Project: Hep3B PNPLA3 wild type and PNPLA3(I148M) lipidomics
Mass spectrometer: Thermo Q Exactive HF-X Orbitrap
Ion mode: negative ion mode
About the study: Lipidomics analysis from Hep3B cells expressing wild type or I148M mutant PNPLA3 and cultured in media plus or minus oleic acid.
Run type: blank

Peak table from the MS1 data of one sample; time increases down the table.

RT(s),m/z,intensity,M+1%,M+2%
995,412.3879,1.6e4,-,-
995,1009.8557,2.6e4,-,-
995,511.4998,1.3e4,-,-
996,426.4038,2.5e4,-,-
996,581.5516,1.8e4,-,-
997,383.3532,2.6e4,-,-
997,387.1029,2.3e4,-,-
997,204.9702,1.7e4,-,-
997,618.8521,1.7e4,-,-
997,587.4711,1.7e4,-,-
998,506.9820,3.0e4,-,-
998,577.5565,2.2e4,-,-
998,271.2281,1.8e4,-,-
998,845.5355,1.7e4,-,-
999,294.9822,3.4e4,-,-
999,207.9309,2.6e4,-,-
999,295.9518,2.0e4,-,-
999,482.8765,1.7e4,-,-
1000,249.0319,2.9e4,-,-
1000,826.6379,2.5e4,-,-
1000,396.8909,2.4e4,-,-
1000,485.4199,2.4e4,-,-
1000,274.0880,2.3e4,-,-
1000,326.9734,1.5e4,-,-
1001,364.8808,2.4e4,-,-
1001,580.5761,2.3e4,-,-
1002,285.2073,2.0e4,-,-
1003,654.5792,2.0e4,-,-
1003,508.8760,1.6e4,-,-
1004,692.8565,2.9e4,-,-
1004,371.9009,1.8e4,-,-
1004,492.8992,1.4e4,-,-
1004,286.0269,2.9e4,-,-
1004,796.5918,2.5e4,-,-
1004,472.9178,2.2e4,-,-
1004,760.5863,1.8e4,-,-
1004,257.1761,1.7e4,-,-
1005,608.8941,3.2e4,-,-
1005,312.8881,2.2e4,-,-
1005,530.3101,2.1e4,-,-
1006,556.5018,3.0e4,-,-
1006,525.4901,2.9e4,-,-
1006,816.6069,2.8e4,-,-
1006,230.9040,2.3e4,-,-
1006,733.5674,1.7e4,-,-
1006,507.4787,1.7e4,-,-
1007,553.5215,3.1e4,-,-
1007,485.4202,2.6e4,-,-
1007,571.5318,1.8e4,-,-
1008,302.8311,2.5e4,-,-
1008,228.9939,2.3e4,-,-
1008,407.1687,2.0e4,-,-
1008,257.9190,1.9e4,-,-
1008,242.9214,1.8e4,-,-
1009,563.4659,1.6e4,-,-
1010,257.1394,1.7e4,-,-
1011,235.0848,2.7e4,-,-
1011,540.5084,2.5e4,-,-
1011,229.1442,1.8e4,-,-
1011,521.4941,2.5e4,-,-
1011,227.9668,2.5e4,-,-
1011,300.9199,2.4e4,-,-
1011,383.3535,2.2e4,-,-
1011,741.5689,2.1e4,-,-
1011,243.9468,2.1e4,-,-
1011,272.8609,2.0e4,-,-
1011,229.0901,1.8e4,-,-
1014,1019.8371,2.9e4,-,-
1014,521.9137,2.0e4,-,-
1014,538.9601,1.7e4,-,-
1015,248.8889,2.6e4,-,-
1015,761.6049,2.3e4,-,-
1015,387.1028,2.1e4,-,-
1015,373.0507,1.8e4,-,-
1015,297.1618,1.7e4,-,-
1015,298.9572,1.5e4,-,-
1016,686.5094,2.6e4,-,-
1016,862.5955,2.5e4,-,-
1016,541.4835,2.5e4,-,-
1016,230.9040,2.3e4,-,-
1016,239.9030,2.0e4,-,-
1016,618.8520,1.9e4,-,-
1016,231.9247,1.7e4,-,-
1016,260.9928,1.4e4,-,-
1016,271.1919,1.4e4,-,-
1017,215.0921,2.9e4,-,-
1017,692.8571,2.1e4,-,-
1018,340.2032,2.8e4,-,-
1018,239.1287,2.1e4,-,-
1019,215.0046,2.2e4,-,-
1019,687.4670,2.1e4,-,-
1020,228.9634,3.1e4,-,-
1020,242.4978,3.1e4,-,-
1020,233.1545,2.1e4,-,-
1020,326.9739,2.0e4,-,-
1020,566.9050,2.0e4,-,-
1020,352.9881,2.9e4,-,-
1020,581.5515,2.4e4,-,-
1020,204.0410,2.1e4,-,-
1020,511.5003,1.7e4,-,-
1021,401.0828,2.6e4,-,-
1021,1019.8394,2.3e4,-,-
1021,250.9815,1.9e4,-,-
1022,796.5914,2.5e4,-,-
1022,229.0901,2.4e4,-,-
1022,229.1080,2.3e4,-,-
1022,608.8933,2.0e4,-,-
1022,257.9192,1.7e4,-,-
1022,258.9175,1.3e4,-,-
1023,243.1600,2.6e4,-,-
1023,669.5133,2.5e4,-,-
1023,216.9807,2.4e4,-,-
1023,626.5475,2.0e4,-,-
1023,356.9235,1.5e4,-,-
1024,703.5914,3.0e4,-,-
1024,530.3100,2.3e4,-,-
1024,295.9518,2.2e4,-,-
1024,846.6010,2.2e4,-,-
1024,374.9067,2.2e4,-,-
1025,541.4836,3.1e4,-,-
1025,650.8689,2.7e4,-,-
1025,800.6118,2.3e4,-,-
1025,635.6348,2.1e4,-,-
1026,692.8560,3.1e4,-,-
1026,618.8521,2.2e4,-,-
1026,488.8932,1.9e4,-,-
1026,571.5317,1.8e4,-,-
1026,722.5894,1.8e4,-,-
1027,1143.8499,2.2e4,-,-
1027,691.5564,2.2e4,-,-
1028,623.5991,2.8e4,-,-
1028,521.4940,2.7e4,-,-
1028,364.8806,2.1e4,-,-
1028,499.1566,1.7e4,-,-
1028,230.9040,1.5e4,-,-
1028,250.1089,1.5e4,-,-
1028,239.0923,3.2e4,-,-
1028,695.5040,2.7e4,-,-
1028,568.5392,2.4e4,-,-
1028,732.6250,1.9e4,-,-
1029,753.5767,3.8e4,-,-
1029,440.8890,2.2e4,-,-
1029,233.9898,2.2e4,-,-
1029,826.6380,2.1e4,-,-
1029,597.5465,2.0e4,-,-
1029,290.8656,1.7e4,-,-
1030,201.9404,2.7e4,-,-
1030,751.5699,2.1e4,-,-
1031,587.4717,2.4e4,-,-
1031,540.5083,2.1e4,-,-
1031,686.5098,1.9e4,-,-
1031,273.9809,1.6e4,-,-
1032,299.9798,2.0e4,-,-
1032,394.8919,1.7e4,-,-
1032,510.8814,1.5e4,-,-
1032,369.3374,1.5e4,-,-
1033,816.6067,2.4e4,-,-
1033,521.9129,2.1e4,-,-
1034,841.6280,2.8e4,-,-
1034,741.5697,2.4e4,-,-
1035,265.1481,3.1e4,-,-
1035,262.9119,3.1e4,-,-
1035,1143.8492,2.0e4,-,-
1036,313.2386,3.4e4,-,-
1036,800.6137,2.2e4,-,-
1036,749.6066,2.0e4,-,-
1036,383.3536,1.9e4,-,-
1036,703.5922,2.6e4,-,-
1036,336.9417,2.1e4,-,-
1036,679.5514,1.9e4,-,-
1036,330.0362,1.8e4,-,-
1037,407.1689,2.6e4,-,-
1037,294.9823,2.5e4,-,-
1037,239.1287,2.3e4,-,-
1037,535.5100,2.2e4,-,-
1037,540.9057,2.2e4,-,-
1037,599.5290,2.1e4,-,-
1037,566.9049,1.9e4,-,-
1039,470.9724,2.7e4,-,-
1039,398.3718,1.9e4,-,-
1039,686.8405,1.9e4,-,-
1040,236.1053,3.4e4,-,-
1040,302.8282,3.0e4,-,-
1040,717.6119,2.4e4,-,-
1040,404.9297,1.7e4,-,-
1041,317.9655,3.4e4,-,-
1041,608.6073,2.8e4,-,-
1041,226.9847,2.7e4,-,-
1041,387.1029,2.5e4,-,-
1041,227.9669,2.4e4,-,-
1041,539.5307,2.3e4,-,-
1042,604.8720,2.2e4,-,-
1042,250.1088,1.7e4,-,-
1043,243.1601,3.4e4,-,-
1043,569.5150,2.8e4,-,-
1043,650.8682,2.8e4,-,-
1043,498.9185,2.7e4,-,-
1043,364.8804,2.6e4,-,-
1043,277.1447,2.5e4,-,-
1043,525.4902,2.4e4,-,-
1043,250.9815,2.4e4,-,-
1043,215.0047,1.6e4,-,-
1044,981.8730,3.0e4,87,-
1044,679.5510,2.9e4,-,-
1044,302.8326,2.6e4,-,-
1044,243.1237,2.1e4,-,-
1045,692.8565,2.4e4,-,-
1045,581.5522,2.2e4,-,-
1045,294.1794,2.2e4,-,-
1045,1761.4100,3.5e4,-,-
1045,430.0693,2.8e4,-,-
1045,796.5919,2.5e4,-,-
1045,1019.8405,2.4e4,-,-
1045,217.1122,2.3e4,-,-
1045,626.5479,2.0e4,-,-
1046,356.9241,2.2e4,-,-
1048,510.8816,2.6e4,-,-
1048,371.9010,2.3e4,-,-
1048,272.8611,2.0e4,-,-
1049,757.6470,3.1e4,-,-
1049,233.1545,2.8e4,-,-
1049,404.9299,2.5e4,-,-
1049,540.9060,2.1e4,-,-
1049,283.1919,1.8e4,-,-
1049,469.4261,1.7e4,-,-
1050,229.0899,2.2e4,-,-
1051,530.8679,2.6e4,-,-
1052,352.9879,3.2e4,-,-
1052,298.9575,2.7e4,-,-
1052,691.5555,2.6e4,-,-
1052,699.6170,2.5e4,-,-
1052,638.5934,2.2e4,-,-
1052,599.5296,2.1e4,-,-
1052,540.5085,1.9e4,-,-
1053,260.0357,2.2e4,-,-
1053,273.9804,2.0e4,-,-
1054,553.5218,3.3e4,-,-
1054,442.8946,2.4e4,-,-
1054,235.0847,1.9e4,-,-
1054,1107.8894,3.3e4,-,-
1054,1039.9037,2.9e4,-,-
1054,407.1690,2.6e4,-,-
1054,231.9248,2.4e4,-,-
1054,210.9160,2.4e4,-,-
1054,383.3534,2.2e4,-,-
1054,326.9047,1.7e4,-,-
1055,521.4937,2.9e4,-,-
1055,773.6423,2.5e4,-,-
1055,695.5045,2.4e4,-,-
1055,530.3098,2.2e4,-,-
1055,550.8639,1.9e4,-,-
1056,761.6051,2.6e4,-,-
1057,569.5151,2.6e4,-,-
1057,651.5197,2.2e4,-,-
1057,499.1564,2.0e4,-,-
1057,285.2073,1.7e4,-,-
1058,204.0410,2.0e4,-,-
1059,862.5958,2.4e4,-,-
1059,317.9655,1.8e4,-,-
1059,302.8278,1.8e4,-,-
1060,857.5722,3.7e4,-,-
1060,1007.8978,3.2e4,-,-
1060,229.1443,2.9e4,-,-
1060,230.9039,2.2e4,-,-
1061,313.2386,2.6e4,-,-
1061,608.6072,2.6e4,-,-
1061,581.5518,2.1e4,-,-
1062,757.6471,3.4e4,-,-
1062,717.6115,3.2e4,-,-
1062,396.8912,2.5e4,-,-
1062,651.6303,1.7e4,-,-
1062,213.1131,1.5e4,-,-
1063,549.5257,3.5e4,-,-
1063,619.4799,3.1e4,-,-
1063,464.9548,2.6e4,-,-
1063,687.4672,2.2e4,-,-
1063,605.5890,1.8e4,-,-
1063,239.9029,1.7e4,-,-
1064,328.9037,3.6e4,-,-
1064,723.5354,3.4e4,-,-
1064,462.3228,2.4e4,-,-
1064,227.9668,1.7e4,-,-
1064,274.0880,2.6e4,-,-
1064,1059.8916,2.5e4,-,-
1064,248.9797,2.1e4,-,-
1064,290.8658,1.8e4,-,-
1065,302.8281,2.7e4,-,-
1065,239.1288,2.5e4,-,-
1065,232.9147,1.9e4,-,-
1066,540.9049,2.6e4,-,-
1066,209.9267,1.7e4,-,-
1067,650.8685,2.4e4,-,-
1068,753.5763,2.5e4,-,-
1068,226.9849,2.4e4,-,-
1068,336.9417,1.9e4,-,-
1069,604.8724,3.3e4,-,-
1069,228.9634,2.8e4,-,-
1069,688.9576,2.7e4,-,-
1069,497.4583,2.6e4,-,-
1069,228.8992,2.2e4,-,-
1069,521.4942,2.1e4,-,-
1069,384.9212,2.1e4,-,-
1070,692.8566,3.1e4,-,-
1070,286.0270,2.3e4,-,-
1070,283.1916,2.3e4,-,-
1070,369.9649,1.9e4,-,-
1071,301.1001,3.3e4,-,-
1071,714.5410,2.0e4,-,-
1071,317.0059,1.8e4,-,-
1071,474.2866,1.7e4,-,-
1072,257.1761,2.4e4,-,-
1072,760.5862,2.2e4,-,-
1072,1008.9004,2.1e4,-,-
1073,718.5752,3.2e4,-,-
1073,401.0832,1.9e4,-,-
1074,228.9939,2.9e4,-,-
1074,471.4040,2.7e4,-,-
1074,298.9573,1.9e4,-,-
1074,333.9381,1.7e4,-,-
1074,442.8942,3.1e4,-,-
1074,333.0956,2.2e4,-,-
1074,260.0359,1.9e4,-,-
1074,317.9655,1.8e4,-,-
1075,299.9800,2.5e4,-,-
1075,606.9488,2.1e4,-,-
1075,367.9610,1.7e4,-,-
1076,243.9467,2.7e4,-,-
1076,295.9523,2.5e4,-,-
1076,472.9179,2.4e4,-,-
1076,724.8733,2.3e4,-,-
1076,488.8934,2.2e4,-,-
1076,733.5683,2.1e4,-,-
1076,539.5310,1.6e4,-,-
1077,761.6046,3.0e4,-,-
1077,578.8694,2.5e4,-,-
1077,686.5098,2.5e4,-,-
1077,340.2032,2.2e4,-,-
1077,404.9298,1.8e4,-,-
1078,285.2072,2.8e4,-,-
1078,440.8891,2.5e4,-,-
1078,535.5099,2.2e4,-,-
1079,217.1121,2.2e4,-,-
1080,248.9798,2.1e4,-,-
1081,204.0410,2.9e4,-,-
1081,239.1288,2.1e4,-,-
1081,412.3877,1.4e4,-,-
1082,299.9799,2.4e4,-,-
1082,800.6127,2.1e4,-,-
1082,394.8925,2.0e4,-,-
1082,493.4625,1.8e4,-,-
1083,568.5395,3.6e4,-,-
1083,498.9181,3.1e4,-,-
1083,336.9420,3.1e4,-,-
1083,521.9133,2.8e4,-,-
1083,827.5992,2.6e4,-,-
1083,231.9248,2.4e4,-,-
1083,492.8995,2.3e4,-,-
1083,235.0848,2.1e4,-,-
1083,508.8757,1.7e4,-,-
1084,706.5805,3.2e4,-,-
1084,201.9403,2.3e4,-,-
1084,699.6155,2.1e4,-,-
1084,540.9057,2.5e4,-,-
1084,622.6232,2.5e4,-,-
1084,605.5884,2.2e4,-,-
1084,521.4943,2.0e4,-,-
1085,435.8941,3.1e4,-,-
1085,407.1691,3.0e4,-,-
1085,248.8849,2.3e4,-,-
1085,846.5992,2.1e4,-,-
1085,1143.8489,1.6e4,-,-
1086,677.6817,2.0e4,-,-
1087,215.1286,3.8e4,-,-
1087,229.1078,2.6e4,-,-
1087,210.9160,2.5e4,-,-
1087,294.9823,2.4e4,-,-
1087,596.5714,1.9e4,-,-
1087,858.5769,1.8e4,-,-
1088,816.5654,3.3e4,-,-
1088,204.9703,2.9e4,-,-
1088,553.5222,2.7e4,-,-
1088,227.9668,2.2e4,-,-
1088,1019.8394,2.0e4,-,-
1088,732.6251,1.9e4,-,-
1088,572.8536,1.8e4,-,-
1089,497.4396,2.7e4,-,-
1089,383.3532,2.5e4,-,-
1089,1030.8759,2.4e4,-,-
1089,384.9212,2.4e4,-,-
1089,317.0060,1.6e4,-,-
1090,248.8869,3.1e4,-,-
1090,773.6418,3.0e4,-,-
1090,216.9806,2.9e4,-,-
1090,457.3887,2.3e4,-,-
1090,326.9733,2.3e4,-,-
1090,499.1573,2.3e4,-,-
1090,679.5497,2.1e4,-,-
1090,311.2230,1.7e4,-,-
1091,313.2386,3.2e4,-,-
1091,597.5464,2.4e4,-,-
